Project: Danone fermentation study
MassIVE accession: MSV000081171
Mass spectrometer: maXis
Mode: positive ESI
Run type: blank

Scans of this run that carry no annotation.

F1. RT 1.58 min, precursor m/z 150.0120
mz | intensity
150.013 | 0.56
133.094 | 0.19
132.002 | 0.17
105.031 | 1.00
105.007 | 0.15
89.057 | 0.15
88.007 | 0.12

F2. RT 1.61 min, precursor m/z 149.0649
mz | intensity
130.001 | 0.10
126.968 | 0.07
122.991 | 0.06
106.043 | 0.09
105.032 | 1.00
95.050 | 0.09
84.015 | 0.05

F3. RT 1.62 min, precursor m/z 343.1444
mz | intensity
341.254 | 0.02
341.033 | 0.03
331.210 | 0.02
331.131 | 0.02
327.077 | 0.02
296.901 | 0.02
283.033 | 0.02
282.839 | 0.02
267.048 | 0.03
261.112 | 0.02
260.993 | 0.02
250.131 | 0.02
212.987 | 0.02
195.250 | 0.03
190.033 | 0.01
164.076 | 0.13
163.074 | 1.00
162.962 | 0.03
162.940 | 0.03
140.998 | 0.02
139.039 | 0.03
105.032 | 0.15

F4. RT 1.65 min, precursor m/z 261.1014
mz | intensity
253.928 | 0.40
251.901 | 0.81
233.068 | 0.70
229.932 | 0.70
217.081 | 0.47
163.025 | 1.00

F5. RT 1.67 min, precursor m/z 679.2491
mz | intensity
672.944 | 0.03
655.736 | 0.03
632.103 | 0.03
601.263 | 0.02
601.056 | 0.03
570.916 | 0.03
510.729 | 0.04
458.426 | 0.02
420.903 | 0.02
418.093 | 0.03
367.139 | 0.07
366.204 | 0.03
366.139 | 0.23
365.133 | 1.00
348.113 | 0.02
338.108 | 0.10
337.102 | 0.64
337.056 | 0.03
267.068 | 0.03
175.035 | 0.03
149.058 | 0.03
108.054 | 0.03

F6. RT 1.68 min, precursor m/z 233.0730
mz | intensity
229.961 | 0.19
216.030 | 0.17
215.021 | 0.36
211.063 | 0.23
209.949 | 0.17
209.068 | 1.00
207.053 | 0.18
198.014 | 0.16
197.015 | 0.15
191.021 | 0.16
185.070 | 0.33
182.987 | 0.17
181.002 | 0.13
179.006 | 0.51
176.938 | 0.12
173.080 | 0.25
163.029 | 0.27
160.990 | 0.16
105.031 | 0.57
85.026 | 0.16
79.049 | 0.14
77.041 | 0.16

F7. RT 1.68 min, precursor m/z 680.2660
mz | intensity
666.944 | 0.03
634.435 | 0.02
622.790 | 0.03
578.983 | 0.03
546.019 | 0.02
544.032 | 0.02
531.004 | 0.02
526.502 | 0.02
495.960 | 0.02
441.850 | 0.02
439.095 | 0.02
402.845 | 0.03
368.180 | 0.02
367.142 | 0.06
366.136 | 0.23
365.137 | 1.00
338.111 | 0.12
337.104 | 0.60
305.322 | 0.02
274.904 | 0.03
161.004 | 0.02
150.986 | 0.03

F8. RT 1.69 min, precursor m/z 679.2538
mz | intensity
637.518 | 0.03
595.291 | 0.04
566.748 | 0.04
552.585 | 0.03
546.903 | 0.03
541.708 | 0.03
520.613 | 0.03
493.686 | 0.04
376.210 | 0.02
366.140 | 0.19
365.136 | 1.00
364.861 | 0.03
364.068 | 0.02
352.874 | 0.03
339.117 | 0.04
338.108 | 0.12
338.005 | 0.03
337.106 | 0.43
297.119 | 0.04
267.060 | 0.02
249.046 | 0.03
243.103 | 0.02

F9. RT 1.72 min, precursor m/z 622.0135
mz | intensity
577.373 | 0.60
539.996 | 0.59
539.915 | 0.55
534.865 | 0.53
493.991 | 0.51
477.981 | 0.49
476.086 | 0.49
449.350 | 1.00
444.254 | 0.45
421.436 | 0.43
384.936 | 0.51
351.964 | 0.92
350.939 | 0.53
349.965 | 0.57
339.224 | 0.57
338.107 | 0.55
332.826 | 0.47
295.995 | 0.57
290.911 | 0.49
233.076 | 0.42
155.108 | 0.74
149.948 | 0.62

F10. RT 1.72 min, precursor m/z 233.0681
mz | intensity
219.058 | 0.20
218.065 | 0.25
215.025 | 1.00
213.264 | 0.21
209.061 | 0.31
197.017 | 0.22
188.022 | 0.29
106.033 | 0.22
105.034 | 0.81

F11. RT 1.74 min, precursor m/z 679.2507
mz | intensity
588.335 | 0.05
469.054 | 0.04
457.416 | 0.03
452.764 | 0.04
451.052 | 0.03
430.831 | 0.04
393.045 | 0.02
368.388 | 0.02
366.139 | 0.19
366.074 | 0.02
365.135 | 1.00
365.081 | 0.04
340.109 | 0.03
338.996 | 0.03
338.103 | 0.09
337.102 | 0.59
337.053 | 0.07
204.090 | 0.03
179.001 | 0.03
146.028 | 0.02
112.875 | 0.04
110.973 | 0.03

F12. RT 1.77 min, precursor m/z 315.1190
mz | intensity
293.095 | 0.01
291.996 | 0.01
271.022 | 0.01
260.951 | 0.01
230.069 | 0.01
206.898 | 0.01
150.061 | 0.14
149.060 | 1.00
105.034 | 0.13
77.039 | 0.02

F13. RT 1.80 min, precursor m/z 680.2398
mz | intensity
675.706 | 0.03
661.552 | 0.03
608.069 | 0.04
599.053 | 0.03
514.691 | 0.03
499.504 | 0.03
477.569 | 0.03
477.369 | 0.03
416.972 | 0.03
405.421 | 0.03
405.024 | 0.03
367.145 | 0.05
366.136 | 0.22
365.134 | 1.00
364.107 | 0.03
357.995 | 0.04
344.920 | 0.03
338.106 | 0.19
337.103 | 0.48
336.853 | 0.04
335.097 | 0.04
310.957 | 0.03

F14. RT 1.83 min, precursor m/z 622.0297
mz | intensity
622.030 | 1.00
583.401 | 0.09
558.009 | 0.07
548.760 | 0.06
530.023 | 0.08
477.994 | 0.11
475.985 | 0.06
455.988 | 0.08
438.047 | 0.08
397.981 | 0.06
391.715 | 0.07
338.108 | 0.07
331.960 | 0.06
331.303 | 0.05
327.994 | 0.08
309.956 | 0.06
292.968 | 0.06
291.922 | 0.05
287.949 | 0.05
245.930 | 0.06
229.921 | 0.06
227.936 | 0.06

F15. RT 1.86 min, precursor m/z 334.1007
mz | intensity
334.100 | 0.20
332.074 | 0.02
331.216 | 0.02
315.135 | 0.02
309.077 | 0.04
268.060 | 0.02
253.882 | 0.02
233.052 | 0.02
215.022 | 0.03
151.068 | 0.04
150.064 | 0.21
149.059 | 1.00
147.970 | 0.05
107.018 | 0.03
106.023 | 0.02
105.035 | 0.10
97.103 | 0.02

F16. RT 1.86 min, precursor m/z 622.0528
mz | intensity
580.966 | 0.26
558.467 | 0.28
540.004 | 1.00
500.654 | 0.41
466.790 | 0.43
456.810 | 0.32
451.326 | 0.26
433.494 | 0.40
417.077 | 0.34
399.066 | 0.31
371.964 | 0.25
365.129 | 0.30
364.991 | 0.28
354.959 | 0.28
347.964 | 0.25
338.100 | 0.38
337.099 | 0.25
266.917 | 0.25
248.916 | 0.26
247.930 | 0.51
228.916 | 0.47
203.970 | 0.30

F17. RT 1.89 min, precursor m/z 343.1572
mz | intensity
338.877 | 0.03
332.228 | 0.04
329.191 | 0.01
319.992 | 0.02
304.947 | 0.02
303.057 | 0.02
283.026 | 0.02
261.103 | 0.02
249.912 | 0.02
233.092 | 0.03
220.912 | 0.01
216.980 | 0.03
209.032 | 0.02
197.018 | 0.02
164.078 | 0.11
163.074 | 1.00
150.063 | 0.02
149.058 | 0.03
105.034 | 0.26
77.037 | 0.02

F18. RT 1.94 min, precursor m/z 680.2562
mz | intensity
662.477 | 0.04
583.055 | 0.02
536.316 | 0.04
507.024 | 0.03
504.115 | 0.03
492.721 | 0.03
486.752 | 0.03
402.929 | 0.03
399.028 | 0.03
367.143 | 0.03
366.136 | 0.29
365.134 | 1.00
365.090 | 0.05
338.107 | 0.10
337.104 | 0.53
323.045 | 0.03
259.897 | 0.03
243.098 | 0.03
178.993 | 0.02
163.075 | 0.02
149.056 | 0.03
126.054 | 0.03

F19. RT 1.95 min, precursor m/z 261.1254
mz | intensity
249.989 | 0.46
246.099 | 1.00
238.928 | 0.56
229.014 | 0.50
220.936 | 0.54
204.931 | 0.44
203.072 | 0.54
197.767 | 0.44
190.014 | 0.66
178.999 | 0.36
162.927 | 0.36
105.043 | 0.38
83.049 | 0.44

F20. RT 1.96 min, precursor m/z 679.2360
mz | intensity
659.745 | 0.04
633.019 | 0.03
624.493 | 0.02
613.973 | 0.03
537.890 | 0.06
486.489 | 0.02
467.256 | 0.03
419.206 | 0.03
378.868 | 0.03
369.878 | 0.03
366.138 | 0.23
366.085 | 0.03
365.137 | 1.00
362.134 | 0.02
357.234 | 0.02
338.105 | 0.08
337.102 | 0.43
330.041 | 0.02
265.799 | 0.03
258.974 | 0.03
231.974 | 0.02
180.996 | 0.02

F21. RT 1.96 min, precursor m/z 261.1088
mz | intensity
261.108 | 1.00
259.249 | 0.06
258.968 | 0.10
250.930 | 0.05
246.920 | 0.10
201.052 | 0.05
201.003 | 0.06
170.995 | 0.07
105.035 | 0.08

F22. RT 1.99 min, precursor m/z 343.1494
mz | intensity
335.070 | 0.02
309.926 | 0.04
303.922 | 0.02
303.039 | 0.02
283.031 | 0.06
275.151 | 0.02
265.011 | 0.03
262.888 | 0.03
251.900 | 0.03
239.151 | 0.02
238.983 | 0.02
228.995 | 0.02
178.940 | 0.02
164.078 | 0.14
163.191 | 0.03
163.074 | 1.00
149.058 | 0.07
106.039 | 0.02
105.033 | 0.28

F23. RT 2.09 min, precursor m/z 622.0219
mz | intensity
622.028 | 1.00
601.055 | 0.14
583.335 | 0.09
569.880 | 0.08
558.000 | 0.09
546.524 | 0.11
539.999 | 0.10
527.989 | 0.09
525.037 | 0.08
513.367 | 0.10
475.988 | 0.13
473.977 | 0.09
425.991 | 0.11
395.975 | 0.09
379.103 | 0.08
357.223 | 0.08
344.918 | 0.10
337.104 | 0.21
314.871 | 0.13
275.121 | 0.09
245.940 | 0.10
149.059 | 0.08

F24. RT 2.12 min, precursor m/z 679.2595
mz | intensity
626.942 | 0.03
612.828 | 0.03
602.811 | 0.02
577.947 | 0.03
553.848 | 0.03
549.865 | 0.03
547.929 | 0.03
439.428 | 0.03
439.249 | 0.02
411.351 | 0.02
373.089 | 0.03
368.146 | 0.03
367.132 | 0.03
366.137 | 0.14
366.104 | 0.05
365.135 | 1.00
365.090 | 0.03
338.107 | 0.09
337.103 | 0.40
292.084 | 0.03
281.047 | 0.03
160.998 | 0.05

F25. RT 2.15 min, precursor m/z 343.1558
mz | intensity
341.271 | 0.04
339.350 | 0.02
327.838 | 0.02
319.060 | 0.03
307.776 | 0.03
304.056 | 0.02
286.108 | 0.02
283.031 | 0.02
276.983 | 0.03
260.105 | 0.03
244.949 | 0.03
240.997 | 0.03
224.070 | 0.03
219.008 | 0.02
218.864 | 0.02
214.952 | 0.03
164.081 | 0.16
163.075 | 1.00
149.051 | 0.03
106.039 | 0.03
105.032 | 0.17
95.049 | 0.03

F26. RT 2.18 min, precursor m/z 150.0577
mz | intensity
150.061 | 0.60
136.043 | 0.13
132.002 | 0.09
122.019 | 0.12
106.033 | 0.18
105.032 | 1.00
104.009 | 0.15
102.972 | 0.12
95.046 | 0.11
78.039 | 0.12
77.035 | 0.11

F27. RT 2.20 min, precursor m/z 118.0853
mz | intensity
118.086 | 1.00
94.943 | 0.06
77.057 | 0.07

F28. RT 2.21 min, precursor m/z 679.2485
mz | intensity
637.552 | 0.04
618.167 | 0.03
617.054 | 0.02
598.841 | 0.02
578.718 | 0.03
544.427 | 0.03
504.207 | 0.03
434.006 | 0.02
420.227 | 0.03
419.126 | 0.02
367.141 | 0.05
366.140 | 0.24
365.135 | 1.00
365.048 | 0.02
364.989 | 0.02
339.107 | 0.03
338.109 | 0.08
337.103 | 0.79
312.929 | 0.03
253.139 | 0.03
235.733 | 0.03
163.072 | 0.03

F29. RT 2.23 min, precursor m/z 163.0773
mz | intensity
163.075 | 1.00
147.069 | 0.12
146.937 | 0.06
105.033 | 0.79

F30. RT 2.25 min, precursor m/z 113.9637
mz | intensity
113.962 | 1.00
108.962 | 0.09
90.947 | 0.29

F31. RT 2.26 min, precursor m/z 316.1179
mz | intensity
178.999 | 0.01
151.066 | 0.02
150.064 | 0.12
149.059 | 1.00
105.033 | 0.12

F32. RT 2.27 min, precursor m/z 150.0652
mz | intensity
150.061 | 0.97
136.996 | 0.06
132.006 | 0.09
105.033 | 1.00
102.967 | 0.04
80.948 | 0.10
79.056 | 0.08
77.037 | 0.06

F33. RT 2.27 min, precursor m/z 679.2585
mz | intensity
637.744 | 0.03
636.701 | 0.02
623.592 | 0.02
465.901 | 0.02
451.014 | 0.03
392.089 | 0.02
380.950 | 0.03
367.147 | 0.02
366.140 | 0.16
365.135 | 1.00
343.172 | 0.02
340.338 | 0.02
338.928 | 0.02
338.117 | 0.06
337.107 | 0.48
337.031 | 0.03
320.900 | 0.02
218.941 | 0.04
197.007 | 0.03
178.992 | 0.04
163.071 | 0.04
106.040 | 0.02

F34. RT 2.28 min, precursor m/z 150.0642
mz | intensity
150.063 | 0.81
147.026 | 0.06
143.988 | 0.11
141.028 | 0.07
136.093 | 0.08
123.973 | 0.07
108.947 | 0.08
106.036 | 0.19
105.033 | 1.00
105.007 | 0.09
95.046 | 0.13
89.057 | 0.21
84.952 | 0.07

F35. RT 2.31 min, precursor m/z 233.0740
mz | intensity
233.077 | 1.00
227.013 | 0.02
219.015 | 0.03
218.072 | 0.05
218.018 | 0.03
215.027 | 0.03
212.965 | 0.03
209.917 | 0.03
209.065 | 0.03
200.950 | 0.04
197.011 | 0.04
178.999 | 0.02
174.901 | 0.03
172.092 | 0.02
168.944 | 0.03
165.007 | 0.03
163.022 | 0.02
105.032 | 0.10
77.039 | 0.03

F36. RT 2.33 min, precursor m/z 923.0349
mz | intensity
792.004 | 0.06
790.992 | 0.15
789.988 | 1.00
678.977 | 0.16
677.976 | 0.55
675.977 | 0.07
657.974 | 0.16
655.973 | 0.06
566.954 | 0.07
565.963 | 0.29
545.960 | 0.07
454.940 | 0.18
453.948 | 0.19
433.945 | 0.13
342.915 | 0.08
337.939 | 0.06
321.929 | 0.33
319.935 | 0.23
254.971 | 0.06
247.934 | 0.26
245.942 | 0.11
238.954 | 0.09

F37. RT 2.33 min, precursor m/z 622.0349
mz | intensity
622.027 | 1.00
605.737 | 0.08
569.879 | 0.07
566.821 | 0.06
540.008 | 0.07
498.065 | 0.07
477.996 | 0.07
448.950 | 0.10
425.029 | 0.06
389.058 | 0.06
365.139 | 0.06
337.104 | 0.16
333.946 | 0.08
308.945 | 0.07
297.061 | 0.06
288.003 | 0.06
248.919 | 0.06
247.939 | 0.09
211.012 | 0.05
209.935 | 0.07
197.940 | 0.05
191.960 | 0.05

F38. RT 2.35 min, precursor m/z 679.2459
mz | intensity
669.869 | 0.03
661.912 | 0.03
650.794 | 0.02
645.531 | 0.03
635.890 | 0.03
580.497 | 0.02
540.879 | 0.02
493.247 | 0.03
475.259 | 0.03
474.948 | 0.02
461.428 | 0.02
373.077 | 0.02
368.136 | 0.03
367.136 | 0.04
366.136 | 0.15
365.135 | 1.00
339.119 | 0.02
338.107 | 0.18
337.104 | 0.51
323.082 | 0.02
319.920 | 0.02
105.034 | 0.03

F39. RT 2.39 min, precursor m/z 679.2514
mz | intensity
671.931 | 0.02
632.861 | 0.02
592.967 | 0.03
553.795 | 0.02
499.721 | 0.02
463.056 | 0.03
407.079 | 0.02
371.077 | 0.02
367.142 | 0.04
366.133 | 0.17
365.134 | 1.00
365.065 | 0.03
364.678 | 0.02
339.113 | 0.04
338.105 | 0.11
337.105 | 0.35
331.011 | 0.02
318.926 | 0.03
300.930 | 0.02
285.055 | 0.03
233.081 | 0.02
215.016 | 0.03

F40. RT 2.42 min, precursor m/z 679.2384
mz | intensity
661.036 | 0.03
593.988 | 0.02
572.786 | 0.03
547.814 | 0.03
522.217 | 0.03
511.008 | 0.02
504.106 | 0.03
499.012 | 0.03
476.766 | 0.02
386.844 | 0.04
380.164 | 0.03
367.147 | 0.02
366.139 | 0.27
365.186 | 0.03
365.136 | 1.00
339.103 | 0.03
338.108 | 0.10
338.065 | 0.03
337.104 | 0.56
282.081 | 0.03
199.850 | 0.03
105.036 | 0.03

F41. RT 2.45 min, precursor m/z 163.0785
mz | intensity
160.007 | 0.19
144.990 | 0.17
132.967 | 0.14
118.967 | 0.19
116.966 | 0.16
105.032 | 1.00
88.981 | 0.19

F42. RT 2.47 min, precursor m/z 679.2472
mz | intensity
677.075 | 0.03
663.212 | 0.02
660.573 | 0.02
604.523 | 0.02
552.010 | 0.03
472.055 | 0.02
367.146 | 0.04
366.141 | 0.24
365.136 | 1.00
363.252 | 0.02
353.164 | 0.02
338.112 | 0.03
337.199 | 0.02
337.105 | 0.50
329.372 | 0.03
322.962 | 0.02
238.994 | 0.02
214.972 | 0.03
204.886 | 0.02
182.041 | 0.02
160.988 | 0.02
158.969 | 0.03

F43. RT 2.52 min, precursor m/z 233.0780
mz | intensity
233.079 | 1.00
215.029 | 0.03
209.960 | 0.03
209.067 | 0.06
206.934 | 0.03
205.036 | 0.03
197.011 | 0.11
193.935 | 0.03
189.049 | 0.03
182.069 | 0.03
170.912 | 0.04
153.988 | 0.03
105.035 | 0.13

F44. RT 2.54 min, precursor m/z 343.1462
mz | intensity
331.199 | 0.02
305.028 | 0.02
296.829 | 0.03
244.894 | 0.03
237.126 | 0.04
179.019 | 0.03
164.079 | 0.18
163.119 | 0.05
163.075 | 1.00
160.986 | 0.03
149.074 | 0.04
149.030 | 0.03
139.110 | 0.04
137.001 | 0.03
136.929 | 0.03
132.962 | 0.03
106.034 | 0.03
105.031 | 0.15

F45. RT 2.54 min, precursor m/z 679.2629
mz | intensity
635.029 | 0.02
597.531 | 0.03
590.095 | 0.03
580.920 | 0.02
564.813 | 0.03
541.877 | 0.03
531.909 | 0.03
520.044 | 0.03
424.955 | 0.03
421.435 | 0.03
396.894 | 0.02
367.144 | 0.05
366.139 | 0.21
365.135 | 1.00
338.115 | 0.07
337.105 | 0.70
309.911 | 0.03
243.104 | 0.03
235.995 | 0.03
215.027 | 0.03
197.019 | 0.03
170.959 | 0.02

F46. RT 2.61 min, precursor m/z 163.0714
mz | intensity
163.075 | 1.00
145.018 | 0.07
138.986 | 0.08
136.951 | 0.06
133.982 | 0.10
127.973 | 0.12
125.004 | 0.07
122.062 | 0.09
122.043 | 0.09
120.086 | 0.05
105.048 | 0.09
105.033 | 0.22
95.048 | 0.10

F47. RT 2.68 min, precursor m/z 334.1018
mz | intensity
332.214 | 0.03
331.212 | 0.03
319.967 | 0.02
313.208 | 0.03
309.126 | 0.04
286.953 | 0.04
285.068 | 0.02
275.899 | 0.04
272.990 | 0.03
251.944 | 0.04
233.079 | 0.03
215.026 | 0.11
210.012 | 0.04
179.000 | 0.03
176.072 | 0.03
160.985 | 0.03
151.061 | 0.03
150.063 | 0.12
149.058 | 1.00
128.944 | 0.03
106.037 | 0.04
105.033 | 0.14

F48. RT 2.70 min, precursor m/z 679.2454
mz | intensity
626.679 | 0.02
622.910 | 0.02
597.709 | 0.02
593.780 | 0.02
586.020 | 0.02
563.656 | 0.02
552.851 | 0.03
527.019 | 0.02
444.069 | 0.02
389.778 | 0.02
367.139 | 0.03
366.139 | 0.19
365.136 | 1.00
365.000 | 0.02
364.929 | 0.02
338.109 | 0.11
337.103 | 0.48
336.999 | 0.02
308.785 | 0.02
282.819 | 0.02
174.969 | 0.03
164.066 | 0.02

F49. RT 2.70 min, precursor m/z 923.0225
mz | intensity
923.013 | 1.00
790.987 | 0.10
789.992 | 0.72
678.974 | 0.13
677.974 | 0.56
675.986 | 0.08
655.970 | 0.07
565.963 | 0.33
545.957 | 0.14
454.931 | 0.09
453.945 | 0.17
451.955 | 0.10
433.937 | 0.17
431.947 | 0.10
341.932 | 0.15
321.926 | 0.20
319.936 | 0.12
299.926 | 0.10
250.915 | 0.10
247.931 | 0.27
245.934 | 0.10
229.922 | 0.09

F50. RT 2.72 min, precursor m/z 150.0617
mz | intensity
150.059 | 0.25
145.974 | 0.06
145.004 | 0.05
132.006 | 0.04
122.015 | 0.04
106.036 | 0.07
105.072 | 0.05
105.033 | 1.00
95.053 | 0.03
89.061 | 0.04

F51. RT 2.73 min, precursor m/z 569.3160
mz | intensity
569.311 | 1.00
549.131 | 0.07
548.346 | 0.10
527.017 | 0.09
519.043 | 0.10
490.166 | 0.11
479.919 | 0.09
452.100 | 0.09
409.047 | 0.08
405.962 | 0.12
398.955 | 0.11
391.789 | 0.07
345.089 | 0.08
344.979 | 0.08
338.934 | 0.08
332.193 | 0.07
321.219 | 0.08
306.895 | 0.10
294.900 | 0.12
178.992 | 0.07
132.003 | 0.08
129.097 | 0.08

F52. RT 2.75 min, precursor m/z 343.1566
mz | intensity
313.833 | 0.02
313.063 | 0.02
310.118 | 0.02
303.023 | 0.02
297.071 | 0.02
283.021 | 0.02
267.068 | 0.02
262.880 | 0.02
241.027 | 0.02
231.117 | 0.02
187.039 | 0.02
181.087 | 0.02
169.105 | 0.02
164.079 | 0.14
164.056 | 0.02
163.075 | 1.00
143.111 | 0.03
142.943 | 0.02
137.054 | 0.02
106.034 | 0.02
105.032 | 0.18
95.045 | 0.02

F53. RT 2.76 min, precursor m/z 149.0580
mz | intensity
149.059 | 1.00
137.057 | 0.02
126.996 | 0.01
122.015 | 0.01
105.032 | 0.18
88.954 | 0.02

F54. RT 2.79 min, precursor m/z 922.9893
mz | intensity
790.987 | 0.23
789.990 | 0.89
769.986 | 0.11
678.989 | 0.13
678.959 | 0.09
677.975 | 1.00
657.974 | 0.09
565.962 | 0.47
563.965 | 0.12
545.946 | 0.08
453.942 | 0.18
433.938 | 0.10
431.941 | 0.08
411.942 | 0.09
330.967 | 0.09
321.928 | 0.10
319.935 | 0.11
317.937 | 0.07
247.933 | 0.30
245.936 | 0.26
229.923 | 0.08
227.925 | 0.11

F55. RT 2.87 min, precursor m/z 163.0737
mz | intensity
163.075 | 1.00
152.016 | 0.03
149.068 | 0.05
139.984 | 0.07
137.057 | 0.06
122.025 | 0.03
120.063 | 0.04
117.053 | 0.05
105.034 | 0.54
77.037 | 0.05

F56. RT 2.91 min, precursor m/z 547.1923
mz | intensity
526.492 | 0.03
507.971 | 0.04
501.124 | 0.03
493.661 | 0.04
469.065 | 0.04
425.909 | 0.03
424.868 | 0.03
402.879 | 0.03
390.051 | 0.04
384.822 | 0.03
365.044 | 0.03
339.109 | 0.06
338.108 | 0.15
337.106 | 1.00
318.815 | 0.04
268.048 | 0.03
260.993 | 0.04
233.076 | 0.24
215.027 | 0.04
197.985 | 0.03
160.994 | 0.03
95.008 | 0.04

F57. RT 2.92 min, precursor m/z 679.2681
mz | intensity
644.941 | 0.03
620.320 | 0.03
525.321 | 0.02
471.797 | 0.03
423.007 | 0.03
408.869 | 0.04
368.074 | 0.03
366.138 | 0.22
365.136 | 1.00
365.066 | 0.03
352.300 | 0.02
338.109 | 0.12
337.105 | 0.49
333.067 | 0.02
321.143 | 0.02
305.134 | 0.03
278.980 | 0.02
262.887 | 0.02
243.027 | 0.03
238.043 | 0.02
163.077 | 0.03
149.057 | 0.03

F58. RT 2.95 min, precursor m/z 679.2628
mz | intensity
638.935 | 0.04
637.529 | 0.04
631.022 | 0.04
623.441 | 0.03
587.051 | 0.04
577.901 | 0.03
576.481 | 0.04
502.868 | 0.04
501.413 | 0.03
395.916 | 0.03
367.142 | 0.09
366.138 | 0.25
365.137 | 1.00
365.067 | 0.03
354.874 | 0.03
338.111 | 0.08
338.079 | 0.04
337.105 | 0.57
222.123 | 0.03
207.016 | 0.03
151.063 | 0.03
105.036 | 0.03

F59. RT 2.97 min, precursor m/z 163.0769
mz | intensity
163.076 | 1.00
151.053 | 0.07
145.012 | 0.13
141.050 | 0.11
131.002 | 0.05
116.037 | 0.10
107.045 | 0.08
105.031 | 0.86
78.044 | 0.11

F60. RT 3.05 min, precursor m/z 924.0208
mz | intensity
924.021 | 0.03
922.010 | 1.00
921.759 | 0.01
790.985 | 0.01
789.988 | 0.10
678.970 | 0.01
677.975 | 0.08
675.978 | 0.01
566.949 | 0.01
565.959 | 0.03
453.954 | 0.01
433.933 | 0.01
321.928 | 0.02
319.934 | 0.01
299.931 | 0.01
250.912 | 0.01
247.935 | 0.03
245.936 | 0.01
229.920 | 0.02

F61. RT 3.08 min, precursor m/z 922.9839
mz | intensity
808.003 | 0.09
791.008 | 0.14
789.991 | 1.00
678.970 | 0.14
677.977 | 0.64
657.974 | 0.10
566.949 | 0.10
565.961 | 0.33
563.967 | 0.09
545.952 | 0.09
454.938 | 0.10
453.945 | 0.28
433.947 | 0.09
341.944 | 0.12
339.941 | 0.09
321.927 | 0.28
319.937 | 0.14
299.928 | 0.13
250.917 | 0.11
248.914 | 0.12
247.932 | 0.28
245.934 | 0.10

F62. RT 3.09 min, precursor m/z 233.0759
mz | intensity
233.079 | 1.00
229.987 | 0.02
215.012 | 0.07
197.022 | 0.02
193.938 | 0.04
188.971 | 0.03
178.999 | 0.07
169.937 | 0.02
168.977 | 0.02
135.085 | 0.02
133.969 | 0.03
106.036 | 0.10
105.031 | 0.09

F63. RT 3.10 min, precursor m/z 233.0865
mz | intensity
225.114 | 0.29
210.978 | 0.48
209.065 | 0.58
204.945 | 0.31
197.008 | 1.00
188.923 | 0.31
179.002 | 0.31
163.072 | 0.26
160.973 | 0.38
151.987 | 0.25
135.081 | 0.31
105.032 | 0.93
97.023 | 0.36
84.956 | 0.23
